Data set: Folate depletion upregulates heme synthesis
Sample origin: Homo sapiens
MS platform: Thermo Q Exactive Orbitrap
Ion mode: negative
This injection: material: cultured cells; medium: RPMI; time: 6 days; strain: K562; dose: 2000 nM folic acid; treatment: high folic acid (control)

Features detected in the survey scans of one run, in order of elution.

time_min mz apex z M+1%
11.13 279.052 1.5e5 - -
11.13 171.041 1.5e5 - -
11.13 307.031 1.5e5 - -
11.13 310.988 1.4e5 - -
11.13 100.040 1.3e5 - -
11.13 307.048 1.3e5 - -
11.13 552.064 1.1e5 1 24
11.13 243.025 1.1e5 - -
11.15 362.017 4.1e5 1 16
11.15 536.068 1.7e5 - -
11.15 425.998 8.9e4 - -
11.16 742.071 4.3e5 1 32
11.16 198.002 3.1e5 - -
11.16 231.977 2.5e5 - -
11.16 309.506 2.5e5 - -
11.16 189.052 2.5e5 - -
11.16 144.030 2.3e5 - -
11.16 74.025 2.3e5 - -
11.16 103.051 2.1e5 - -
11.16 348.038 2.1e5 - -
11.16 437.018 1.9e5 - -
11.16 361.032 1.6e5 - -
11.16 213.967 1.1e5 - -
11.16 276.053 1.1e5 - -
11.16 318.027 9.5e4 - -
11.16 590.044 9.0e4 - -
11.16 261.072 8.2e4 - -
11.16 423.061 8.0e4 - -
11.18 320.044 1.0e5 - -
11.20 375.029 1.1e5 - -
11.20 362.051 1.1e5 - -
11.20 720.965 9.4e4 - -
11.24 173.009 5.6e5 - -
11.24 175.036 4.7e5 - -
11.24 289.020 1.5e5 - -
11.24 233.030 1.5e5 - -
11.24 436.051 1.3e5 - -
11.24 500.068 1.2e5 - -
11.24 317.062 1.2e5 - -
11.27 306.047 6.8e5 - -
11.27 221.030 5.1e5 - -
11.27 467.045 2.5e5 1 12
11.27 455.094 2.2e5 1 16
11.27 113.996 2.2e5 - -
11.27 177.040 2.1e5 - -
11.27 489.076 2.1e5 1 21
11.27 245.030 1.6e5 - -
11.27 251.041 1.6e5 - -
11.27 151.038 1.3e5 - -
11.27 437.037 1.2e5 - -
11.27 522.054 8.4e4 1 25
11.31 373.100 4.3e5 1 13
11.31 249.025 4.0e5 - -
11.31 327.036 2.8e5 - -
11.31 281.051 1.2e5 - -
11.31 130.033 1.2e5 - -
11.31 563.114 9.8e4 - -
11.31 141.019 9.5e4 - -
11.31 489.026 9.3e4 - -
11.31 196.025 9.3e4 - -
11.33 341.015 2.7e5 1 17
11.33 247.046 1.6e5 - -
11.33 445.015 1.1e5 - -
11.34 400.993 2.0e5 - -
11.34 297.025 1.9e5 1 13
11.34 370.979 1.7e5 - -
11.34 329.015 1.6e5 1 14
11.34 434.094 1.1e5 1 17
11.34 199.001 1.1e5 - -
11.34 263.041 9.1e4 - -
11.34 299.041 8.9e4 - -
11.34 416.953 8.6e4 - -
11.36 239.003 1.0e5 - -
11.38 402.011 3.1e5 1 13
11.38 371.538 2.9e5 1 9
11.38 404.047 2.6e5 1 16
11.38 349.054 1.8e5 - -
11.38 513.052 1.4e5 1 22
11.38 360.058 1.2e5 - -
11.38 288.036 1.1e5 - -
11.38 206.967 9.9e4 - -
11.40 275.088 1.1e5 - -
11.42 744.086 2.4e5 1 27
11.42 241.059 1.0e5 - -
11.45 269.041 1.3e5 1 15
11.47 334.010 5.5e5 - -
11.47 304.012 8.5e4 1 18
11.49 186.004 5.7e5 - -
11.49 263.021 5.5e5 1 10
11.49 72.993 4.5e5 - -
11.49 358.938 3.5e5 1 12
11.49 245.994 2.5e5 - -
11.49 279.053 1.4e5 - -
11.49 368.977 1.3e5 1 15
11.49 262.025 1.3e5 - -
11.49 140.980 1.1e5 - -
11.49 159.030 9.7e4 - -
11.49 174.956 8.3e4 - -
11.51 260.986 1.2e5 - -
11.53 280.960 3.2e5 - -
